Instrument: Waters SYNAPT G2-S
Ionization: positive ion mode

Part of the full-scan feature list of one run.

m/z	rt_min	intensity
142.123	4.00	1.7e4
132.102	4.02	1.9e4
158.117	4.02	4.6e3
360.361	4.02	3.9e3
304.299	4.02	3.5e3
332.330	4.04	1.5e4
346.221	4.04	3.7e3
254.160	4.04	3.1e3
212.103	4.07	6.1e3
260.149	4.12	5.1e3
138.055	4.14	3.2e5
229.154	4.17	2.5e4
230.186	4.19	8.0e3
204.123	4.19	6.5e3
174.112	4.19	2.9e3
109.076	4.20	1.1e4
160.097	4.20	9.0e3
126.103	4.20	5.5e3
141.066	4.20	3.1e3
182.058	4.24	4.0e3
527.872	4.24	3.2e3
364.903	4.26	1.4e4
267.110	4.26	5.2e3
198.052	4.26	2.9e3
201.933	4.27	3.5e4
756.810	4.27	6.6e3
560.856	4.27	3.2e3
658.833	4.27	3.0e3
225.970	4.27	2.7e3
691.816	4.31	3.4e4
693.814	4.31	1.8e4
593.840	4.31	1.8e4
495.863	4.31	1.3e4
397.887	4.31	1.2e4
789.792	4.31	3.6e3
825.774	4.34	2.6e3
122.072	4.35	4.8e3
144.048	4.35	3.7e3
136.940	4.42	1.6e5
236.915	4.42	2.8e4
826.774	4.46	8.7e3
528.846	4.47	3.6e5
332.894	4.47	3.0e5
626.823	4.47	2.9e5
234.917	4.47	1.8e5
430.870	4.47	9.9e4
822.776	4.47	5.2e4
724.799	4.47	3.2e4
630.820	4.47	2.4e4
532.843	4.47	2.0e4
138.938	4.47	1.7e4
336.890	4.47	5.9e3
728.796	4.47	4.2e3
434.867	4.47	3.7e3
595.838	4.51	9.0e3
497.861	4.51	4.8e3
299.910	4.52	1.9e4
756.809	4.52	1.4e4
758.807	4.52	8.1e3
560.856	4.52	5.6e3
658.833	4.52	4.9e3
399.884	4.52	4.8e3
660.831	4.52	3.3e3
562.854	4.52	2.9e3
201.934	4.54	5.5e4
625.850	4.54	4.2e3
821.802	4.54	3.9e3
264.998	4.54	3.6e3
462.879	4.54	3.6e3
364.903	4.56	4.0e4
527.873	4.56	9.9e3
690.843	4.58	8.1e3
326.947	4.60	2.7e3
489.917	4.60	2.5e3
204.123	4.62	2.3e4
451.961	4.64	2.7e3
489.913	4.64	2.4e3
701.988	4.64	2.4e3
609.301	4.66	2.5e3
332.331	4.67	7.8e3
163.978	4.67	3.9e3
414.005	4.69	7.6e3
229.154	4.69	4.9e3
827.003	4.69	2.6e3
174.124	4.71	6.5e4
539.019	4.71	6.3e3
248.149	4.71	4.1e3
288.990	4.71	3.4e3
789.047	4.72	5.3e3
251.036	4.72	3.7e3
376.050	4.72	3.4e3
204.134	4.72	2.3e3
126.022	4.74	2.2e4
230.124	4.76	4.7e3
501.064	4.76	3.2e3
188.102	4.76	2.6e3
108.012	4.78	3.6e3
773.073	4.79	6.7e3
148.004	4.81	3.7e3
398.031	4.81	3.0e3
273.017	4.81	2.7e3
523.045	4.81	2.6e3
316.981	4.83	2.1e4
174.050	4.83	9.3e3
185.960	4.83	6.6e3
332.955	4.83	4.9e3
169.986	4.84	6.4e4
333.991	4.84	4.3e4
251.988	4.84	2.1e4
398.984	4.84	1.5e4
808.996	4.84	6.5e3
338.056	4.84	4.5e3
595.973	4.84	3.1e3
584.065	4.84	2.3e3
579.999	4.87	4.5e4
497.996	4.87	2.0e4
826.006	4.87	2.0e4
662.001	4.87	1.7e4
744.004	4.87	1.6e4
415.993	4.87	8.3e3
834.509	4.87	3.6e3
351.000	4.91	2.7e4
515.005	4.92	3.0e5
268.997	4.92	2.8e5
433.003	4.92	2.3e5
186.995	4.92	2.2e5
843.015	4.92	1.7e5
104.992	4.92	1.7e5
679.010	4.92	1.4e5
761.013	4.92	1.3e5
597.008	4.92	1.2e5
802.014	4.92	6.1e3
843.517	4.92	5.1e3
802.515	4.92	2.7e3
530.979	4.99	5.0e3
784.973	4.99	3.3e3
694.984	4.99	2.9e3
612.983	4.99	2.7e3
448.976	5.01	4.3e3
776.987	5.01	2.9e3
202.969	5.01	2.9e3
219.035	5.01	2.7e3
702.971	5.01	2.5e3
620.968	5.01	2.5e3
344.984	5.01	2.4e3
284.971	5.03	6.4e3
128.953	5.03	2.7e3
382.049	5.06	4.4e3
177.024	5.06	3.3e3
321.114	5.08	3.9e3
277.088	5.10	6.0e3
360.068	5.10	3.2e3
184.036	5.10	2.7e3
127.039	5.14	1.5e4
325.052	5.14	1.3e4
347.034	5.14	1.1e4
363.007	5.14	6.6e3
355.261	5.14	5.8e3
149.021	5.14	3.9e3
593.327	5.14	3.4e3
303.070	5.14	2.9e3
373.272	5.14	2.8e3
303.190	5.19	2.3e3
165.063	5.21	6.3e3
123.055	5.23	2.6e3
271.139	5.26	1.3e4
270.180	5.26	3.7e3
311.159	5.28	7.0e3
211.068	5.31	5.0e3
229.154	5.33	1.3e4
241.154	5.33	6.9e3
245.160	5.35	5.8e3
198.087	5.38	3.1e3
143.081	5.41	1.1e5
160.108	5.46	4.8e3
338.086	5.51	4.3e4
162.055	5.51	1.6e4
281.149	5.51	2.6e3
360.068	5.51	2.4e3
207.112	5.53	7.4e3
271.139	5.62	1.5e4
275.159	5.70	2.7e3
162.112	5.85	2.9e5
103.039	5.85	1.6e4
132.077	5.87	5.7e4
102.091	5.87	4.2e3
152.056	5.87	2.5e3
447.090	5.95	2.4e3
241.154	6.00	4.6e3
290.149	6.02	2.9e3
144.102	6.05	3.6e3
190.143	6.05	2.4e3
124.087	6.07	3.3e3
190.118	6.08	2.7e3
146.092	6.14	2.6e4
297.143	6.15	7.2e5
192.102	6.15	1.1e4
253.154	6.15	4.5e3
210.112	6.15	3.0e3
255.133	6.17	4.4e3
